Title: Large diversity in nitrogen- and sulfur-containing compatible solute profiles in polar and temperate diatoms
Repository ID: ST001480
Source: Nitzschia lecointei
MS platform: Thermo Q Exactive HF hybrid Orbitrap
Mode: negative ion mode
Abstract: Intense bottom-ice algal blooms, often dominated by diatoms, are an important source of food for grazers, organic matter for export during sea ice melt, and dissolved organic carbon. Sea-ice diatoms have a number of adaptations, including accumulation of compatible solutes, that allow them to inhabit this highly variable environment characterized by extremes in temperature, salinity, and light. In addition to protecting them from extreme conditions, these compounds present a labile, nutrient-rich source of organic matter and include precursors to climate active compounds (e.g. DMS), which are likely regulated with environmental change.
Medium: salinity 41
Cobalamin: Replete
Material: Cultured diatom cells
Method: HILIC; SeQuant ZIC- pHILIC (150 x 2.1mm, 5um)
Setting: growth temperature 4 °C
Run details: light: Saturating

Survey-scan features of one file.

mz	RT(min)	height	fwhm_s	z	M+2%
262.739	6.93	5.4e5	23	-	-
60.967	6.93	5.1e5	13	-	-
179.844	6.93	2.0e5	63	-	-
107.043	6.94	1.6e5	5	-	-
264.737	6.96	5.2e5	27	-	-
162.840	6.96	4.1e5	40	-	-
233.932	6.96	1.4e5	18	-	-
158.844	6.97	4.4e5	43	-	-
73.028	6.97	1.4e5	25	-	-
111.055	6.97	1.4e5	9	-	-
111.019	6.97	1.3e5	8	-	-
60.869	6.99	4.8e5	8	-	-
227.435	6.99	1.9e5	12	-	-
75.008	7.00	3.2e5	37	-	-
346.880	7.00	1.3e5	19	-	-
61.027	7.02	2.9e5	53	-	-
266.735	7.02	2.2e5	23	-	-
254.882	7.02	1.8e5	35	-	-
199.170	7.02	1.3e5	19	-	-
390.822	7.02	9.9e4	6	-	-
167.851	7.03	1.7e5	29	-	-
61.004	7.05	3.0e5	13	-	-
219.898	7.05	2.0e5	30	-	-
146.045	7.05	1.7e5	11	-	-
184.822	7.07	4.3e5	52	-	-
227.439	7.07	2.2e5	27	-	-
330.885	7.07	1.2e5	14	-	-
221.896	7.08	2.5e5	45	-	-
302.683	7.08	2.0e5	33	-	-
100.985	7.08	1.3e5	20	-	-
87.044	7.11	1.5e5	16	-	-
101.023	7.11	1.1e5	5	-	-
223.894	7.13	1.4e5	9	-	-
115.075	7.14	1.4e5	14	-	-
114.935	7.16	4.2e5	6	-	-
60.973	7.16	1.4e5	16	-	-
130.040	7.17	3.2e5	9	-	-
84.008	7.17	1.3e5	20	-	-
157.012	7.17	1.0e5	7	-	-
61.115	7.19	5.4e5	80	-	-
91.029	7.19	5.3e5	7	-	-
60.869	7.19	5.2e5	13	-	-
145.051	7.19	5.1e5	4	-	-
148.051	7.19	4.6e5	7	-	-
60.957	7.19	3.1e5	19	-	-
163.062	7.19	2.9e5	7	-	-
134.035	7.19	2.7e5	7	-	-
150.066	7.19	2.6e5	7	-	-
65.013	7.19	2.2e5	14	-	-
118.040	7.19	1.9e5	16	-	-
82.040	7.21	4.4e5	14	-	-
81.045	7.21	2.1e5	28	-	-
256.910	7.21	1.7e5	13	-	-
89.023	7.21	1.3e5	12	-	-
82.029	7.22	2.8e5	16	-	-
258.908	7.22	2.1e5	10	-	-
124.051	7.22	2.0e5	7	-	-
95.024	7.22	1.6e5	14	-	-
114.019	7.22	1.5e5	7	-	-
114.935	7.25	4.1e5	20	-	-
306.678	7.25	1.8e5	42	-	-
60.947	7.27	3.4e5	28	-	-
164.035	7.27	1.4e5	25	-	-
121.028	7.27	1.3e5	14	-	-
115.039	7.27	1.2e5	20	-	-
61.004	7.28	3.7e5	26	-	-
110.035	7.28	1.7e5	14	-	-
366.090	7.30	9.2e4	6	-	-
227.436	7.31	2.1e5	16	-	-
73.028	7.31	1.5e5	16	-	-
79.956	7.33	6.0e5	8	-	-
199.170	7.33	1.5e5	17	-	-
339.904	7.33	1.4e5	17	-	-
312.015	7.35	1.8e5	17	-	-
61.009	7.35	1.3e5	10	-	-
307.678	7.35	1.3e5	18	-	-
154.966	7.35	1.3e5	19	-	-
61.027	7.36	3.1e5	24	-	-
313.007	7.36	2.5e5	18	-	-
107.024	7.36	1.7e5	7	-	-
61.017	7.38	5.5e5	9	-	-
304.680	7.38	2.4e5	22	-	-
254.927	7.38	1.9e5	12	-	-
61.037	7.38	1.6e5	8	-	-
176.983	7.39	3.1e5	20	-	-
61.036	7.39	3.0e5	20	-	-
123.055	7.39	2.2e5	35	-	-
171.138	7.39	1.8e5	24	-	-
111.055	7.39	1.8e5	10	-	-
155.036	7.39	1.5e5	6	-	-
163.062	7.39	1.4e5	6	-	-
194.982	7.42	1.9e5	17	-	-
155.500	7.42	1.0e5	7	-	-
91.029	7.44	6.2e5	9	-	-
120.056	7.44	5.0e5	6	-	-
121.051	7.44	4.3e5	6	-	-
130.040	7.44	4.1e5	6	-	-
105.045	7.44	3.7e5	17	-	-
61.010	7.44	1.4e5	6	-	-
151.062	7.44	1.4e5	42	-	-
141.001	7.44	1.3e5	59	-	-
214.081	7.47	2.8e5	47	-	-
439.055	7.47	1.3e5	20	-	-
227.201	7.47	1.0e5	14	-	-
89.023	7.47	1.0e5	6	-	-
227.437	7.50	2.0e5	26	-	-
101.060	7.52	1.3e5	69	-	-
117.018	7.52	1.0e5	8	-	-
116.927	7.55	2.9e5	24	-	-
257.734	7.55	2.5e5	13	-	-
121.028	7.55	1.8e5	17	-	-
160.842	7.55	1.3e5	6	-	-
311.169	7.55	1.1e5	26	-	-
137.940	7.55	9.0e4	5	-	-
60.869	7.56	5.9e5	21	-	-
65.013	7.56	4.4e5	8	-	-
92.024	7.56	3.7e5	5	-	-
148.051	7.56	2.7e5	24	-	-
111.055	7.56	2.5e5	10	-	-
122.035	7.56	2.3e5	7	-	-
110.035	7.56	2.1e5	6	-	-
107.024	7.56	1.9e5	6	-	-
138.066	7.56	1.8e5	5	-	-
346.872	7.56	1.5e5	11	-	-
583.127	7.56	1.5e5	4	-	-
95.024	7.56	1.4e5	12	-	-
259.732	7.58	2.6e5	13	-	-
81.045	7.59	1.8e5	14	-	-
115.075	7.59	1.6e5	43	-	-
159.067	7.59	1.4e5	16	-	-
72.992	7.59	1.4e5	5	-	-
369.065	7.59	9.0e4	4	-	-
61.027	7.61	3.1e5	4	-	-
96.976	7.61	2.2e5	18	-	-
160.061	7.61	1.5e5	59	-	-
255.736	7.61	1.2e5	11	-	-
90.970	7.61	1.1e5	18	-	-
227.202	7.61	9.9e4	6	-	-
227.439	7.64	2.1e5	8	-	-
261.729	7.64	1.1e5	10	-	-
61.005	7.65	2.6e5	14	-	-
215.781	7.65	1.8e5	20	-	-
213.784	7.67	2.7e5	20	-	-
178.815	7.67	2.2e5	25	-	-
256.910	7.67	1.7e5	9	-	-
61.027	7.68	2.7e5	15	-	-
68.013	7.68	2.0e5	8	-	-
211.786	7.68	1.3e5	19	-	-
352.008	7.68	1.3e5	8	-	-
60.957	7.70	2.4e5	11	-	-
114.019	7.71	1.3e5	8	-	-
89.023	7.71	1.1e5	45	-	-
80.964	7.74	6.5e5	78	-	-
61.017	7.75	2.4e5	7	-	-
87.044	7.75	1.7e5	40	-	-
123.901	7.77	1.9e5	21	-	-
176.817	7.77	1.4e5	23	-	-
84.008	7.77	1.3e5	62	-	-
131.083	7.78	1.9e5	22	-	-
180.812	7.78	1.0e5	13	-	-
73.028	7.81	1.3e5	11	-	-
125.899	7.81	6.5e4	7	-	-
96.959	7.83	5.0e5	123	-	-
60.979	7.83	2.3e5	15	-	-
227.201	7.83	7.2e4	9	-	-
147.067	7.84	1.6e5	19	-	-
61.010	7.84	1.2e5	5	-	-
214.957	7.84	9.9e4	13	-	-
74.993	7.86	2.1e5	62	-	-
60.974	7.86	1.6e5	24	-	-
134.896	7.86	1.0e5	4	-	-
61.003	7.87	3.2e5	9	-	-
179.075	7.87	2.4e5	15	-	-
96.056	7.87	9.7e4	8	-	-
199.170	7.87	8.6e4	10	-	-
60.958	7.89	1.6e5	11	-	-
95.024	7.89	8.3e4	7	-	-
88.039	7.90	1.4e5	21	-	-
122.035	7.90	1.4e5	21	-	-
325.185	7.90	9.6e4	13	-	-
175.062	7.90	7.8e4	11	-	-
61.115	7.92	3.4e5	16	-	-
99.019	7.92	9.2e4	8	-	-
61.001	7.93	6.4e5	8	-	-
102.055	7.93	5.6e5	21	-	-
68.013	7.93	2.0e5	9	-	-
111.055	7.93	1.5e5	6	-	-
177.078	7.93	1.4e5	5	-	-
154.087	7.93	7.0e4	9	-	-
61.017	7.95	2.0e5	4	-	-
206.163	7.96	1.0e5	4	-	-
60.980	7.97	2.6e5	6	-	-
144.056	7.97	1.2e5	7	-	-
88.987	7.97	7.2e4	12	-	-
60.979	8.00	1.5e5	11	-	-
115.039	8.00	9.9e4	11	-	-
92.927	8.02	4.7e5	13	-	-
117.018	8.02	8.4e4	4	-	-
167.836	8.03	4.6e5	23	-	-
204.086	8.03	1.3e5	25	-	-
112.984	8.03	6.5e4	11	-	-
213.074	8.05	1.5e5	13	-	-
132.899	8.05	1.3e5	38	-	-
61.027	8.06	2.0e5	12	-	-
173.828	8.06	8.0e4	8	-	-
165.019	8.08	2.4e5	30	-	-
105.018	8.08	9.6e4	11	-	-
215.129	8.09	9.8e4	7	-	-
136.891	8.11	6.5e5	69	1	-
272.081	8.11	2.5e5	13	-	-
146.045	8.11	9.7e4	15	-	-
96.984	8.11	7.8e4	8	-	-
171.831	8.12	2.7e5	25	-	-
61.004	8.12	1.6e5	17	-	-
101.023	8.12	9.0e4	21	-	-
60.869	8.14	3.4e5	11	-	-
107.024	8.14	1.7e5	7	-	-
95.024	8.14	1.1e5	9	-	-
154.504	8.14	1.1e5	50	-	-
132.056	8.15	5.3e5	34	-	-
169.833	8.15	5.1e5	31	-	-
145.051	8.15	3.9e5	12	-	-
135.894	8.15	2.4e5	51	-	-
65.997	8.15	2.1e5	5	-	-
122.035	8.15	1.5e5	7	-	-
175.062	8.15	1.4e5	7	-	-
137.035	8.15	1.2e5	5	-	-
99.019	8.15	1.1e5	7	-	-
111.019	8.15	9.5e4	6	-	-
195.997	8.15	8.7e4	33	-	-
108.019	8.15	8.7e4	11	-	-
60.983	8.17	7.0e5	13	-	-
157.123	8.17	1.6e5	9	-	-
138.066	8.17	1.1e5	12	-	-
256.094	8.18	2.9e5	15	-	-
60.978	8.18	1.3e5	13	-	-
188.093	8.18	1.2e5	21	-	-
311.012	8.20	5.6e5	20	-	-
170.832	8.20	1.6e5	15	-	-
61.017	8.21	4.8e5	8	-	-
155.037	8.21	1.4e5	25	-	-
311.169	8.21	1.1e5	27	-	-
152.986	8.21	9.8e4	26	-	-
155.102	8.23	1.1e5	7	-	-
364.576	8.23	1.0e5	6	-	-
332.993	8.24	5.3e5	15	-	-
208.934	8.24	5.0e5	11	-	-
212.960	8.24	4.9e5	27	-	-
61.027	8.24	2.1e5	27	-	-
214.957	8.24	2.0e5	24	-	-
210.931	8.24	1.9e5	11	-	-
214.082	8.24	1.8e5	7	-	-
439.071	8.24	1.6e5	82	-	-
154.965	8.24	1.5e5	57	-	-
256.910	8.24	1.4e5	11	-	-
151.025	8.24	1.1e5	19	-	-
258.976	8.24	1.0e5	10	-	-
91.029	8.26	6.8e5	4	-	-
92.024	8.26	5.8e5	6	-	-
130.040	8.26	5.4e5	5	-	-
121.051	8.26	5.1e5	7	-	-
60.967	8.26	4.6e5	12	-	-
65.013	8.26	4.4e5	5	-	-
120.056	8.26	4.3e5	6	-	-
163.062	8.26	4.3e5	6	-	-
131.035	8.26	4.1e5	10	-	-
133.051	8.26	4.1e5	7	-	-
136.051	8.26	3.7e5	5	-	-
159.067	8.26	3.7e5	6	-	-
148.051	8.26	3.5e5	5	-	-
105.045	8.26	3.5e5	4	-	-
118.040	8.26	3.4e5	7	-	-
157.051	8.26	3.3e5	6	-	-
68.013	8.26	3.2e5	6	-	-
124.051	8.26	3.1e5	5	-	-
147.067	8.26	2.8e5	7	-	-
150.067	8.26	2.8e5	10	-	-
74.024	8.26	1.1e5	10	-	-
161.045	8.26	1.1e5	15	-	-
258.908	8.26	1.1e5	9	-	-
154.899	8.26	1.0e5	6	-	-
138.874	8.26	9.6e4	16	-	-
90.009	8.26	7.8e4	6	-	-
286.912	8.27	1.6e5	18	-	-
94.924	8.29	6.4e5	16	-	-
61.001	8.29	6.3e5	6	-	-
439.053	8.29	1.3e5	90	-	-
61.010	8.29	1.1e5	7	-	-
206.163	8.31	5.9e4	7	-	-
76.969	8.32	4.6e5	35	-	-
257.939	8.32	8.9e4	10	-	-
196.064	8.34	1.6e5	46	-	-
216.942	8.34	6.8e4	9	-	-
155.910	8.35	1.6e5	35	-	-
143.107	8.35	1.1e5	16	-	-
61.017	8.37	2.2e5	12	-	-
99.019	8.37	1.2e5	26	-	-
60.967	8.38	5.0e5	6	-	-
126.903	8.38	7.0e4	7	-	-
60.869	8.40	2.7e5	9	-	-
64.000	8.40	8.9e4	7	-	-
137.891	8.40	6.6e4	13	-	-
368.958	8.41	1.7e5	36	-	-
81.045	8.41	1.2e5	16	-	-
159.001	8.41	9.4e4	18	-	-
138.066	8.41	7.6e4	15	-	-
121.051	8.43	2.2e5	13	-	-
157.051	8.43	2.1e5	9	-	-
198.078	8.43	1.4e5	8	-	-
60.983	8.44	6.0e5	11	-	-
246.057	8.44	4.0e5	103	-	-
60.979	8.44	1.2e5	22	-	-
146.072	8.44	7.1e4	8	-	-
248.054	8.46	1.6e5	90	-	-
224.972	8.46	8.7e4	12	-	-
227.438	8.48	1.3e5	38	-	-
87.044	8.48	8.4e4	29	-	-
138.019	8.49	7.0e4	6	-	-
154.087	8.49	5.8e4	11	-	-
61.001	8.51	5.9e5	32	-	-
248.925	8.51	2.7e5	57	-	-
110.898	8.51	5.1e4	9	-	-
214.945	8.52	4.5e5	66	-	-
61.018	8.52	1.8e5	4	-	-
370.955	8.52	9.2e4	24	-	-
137.940	8.52	5.5e4	6	-	-
154.899	8.54	1.1e5	13	-	-
146.045	8.54	1.0e5	31	-	-
108.019	8.54	9.3e4	7	-	-
187.097	8.54	5.6e4	9	-	-
60.983	8.55	5.3e5	10	-	-
61.017	8.55	2.8e5	5	-	-
227.434	8.55	1.2e5	12	-	-
141.001	8.55	5.9e4	17	-	-
169.097	8.57	9.7e4	17	-	-
61.004	8.58	1.6e5	20	-	-
111.019	8.60	7.8e4	4	-	-
101.060	8.60	6.8e4	11	-	-
60.983	8.61	5.3e5	14	-	-
109.040	8.61	3.9e5	17	-	-
60.869	8.61	2.4e5	13	-	-
214.080	8.61	1.1e5	17	-	-
175.062	8.61	1.0e5	15	-	-
137.035	8.61	6.3e4	14	-	-
118.040	8.63	3.1e5	6	-	-
131.035	8.63	2.9e5	5	-	-
120.056	8.63	2.8e5	8	-	-
250.922	8.63	2.1e5	58	-	-
144.056	8.63	1.3e5	24	-	-
107.037	8.63	7.5e4	10	-	-
146.072	8.63	7.1e4	14	-	-
149.046	8.63	6.9e4	10	-	-
172.062	8.63	6.9e4	7	-	-
61.005	8.64	2.1e5	8	-	-
224.972	8.66	7.9e4	14	-	-
162.067	8.66	7.0e4	7	-	-
60.973	8.68	6.2e4	9	-	-
61.027	8.69	1.4e5	19	-	-
115.075	8.69	6.5e4	4	-	-
213.074	8.71	9.7e4	6	-	-
151.025	8.71	7.7e4	25	-	-
346.872	8.71	5.8e4	15	-	-
61.017	8.72	2.9e5	7	-	-
116.024	8.72	1.0e5	11	-	-
155.102	8.72	8.4e4	16	-	-
173.083	8.72	6.7e4	9	-	-
61.011	8.72	6.4e4	7	-	-
171.139	8.72	5.9e4	7	-	-
256.060	8.72	5.4e4	5	-	-
173.046	8.72	5.3e4	6	-	-
148.863	8.72	5.0e4	9	-	-
172.007	8.74	5.9e4	7	-	-
119.024	8.74	4.6e4	5	-	-
61.000	8.75	3.1e5	11	-	-
168.836	8.80	7.7e4	23	-	-
61.017	8.82	1.9e5	5	-	-
155.037	8.82	1.7e5	56	-	-
559.998	8.83	4.2e4	5	-	-
92.049	8.85	6.8e4	14	-	-
110.898	8.85	4.9e4	16	-	-
158.000	8.86	2.5e5	53	-	-
96.008	8.86	1.1e5	9	-	-
61.027	8.86	1.0e5	32	-	-
96.984	8.86	5.4e4	12	-	-
141.001	8.86	4.7e4	7	-	-
61.001	8.88	3.9e5	28	-	-
116.024	8.88	7.2e4	5	-	-
61.036	8.88	6.9e4	5	-	-
101.060	8.88	5.9e4	16	-	-
216.942	8.89	6.5e4	12	-	-
92.024	8.91	4.8e5	7	-	-
65.013	8.91	4.4e5	4	-	-
136.051	8.91	2.8e5	5	-	-
82.029	8.91	2.6e5	7	-	-
122.035	8.91	1.9e5	6	-	-
93.008	8.91	1.7e5	7	-	-
125.035	8.91	1.4e5	18	-	-
90.009	8.91	1.1e5	6	-	-
108.019	8.91	1.1e5	16	-	-
81.045	8.91	1.0e5	16	-	-
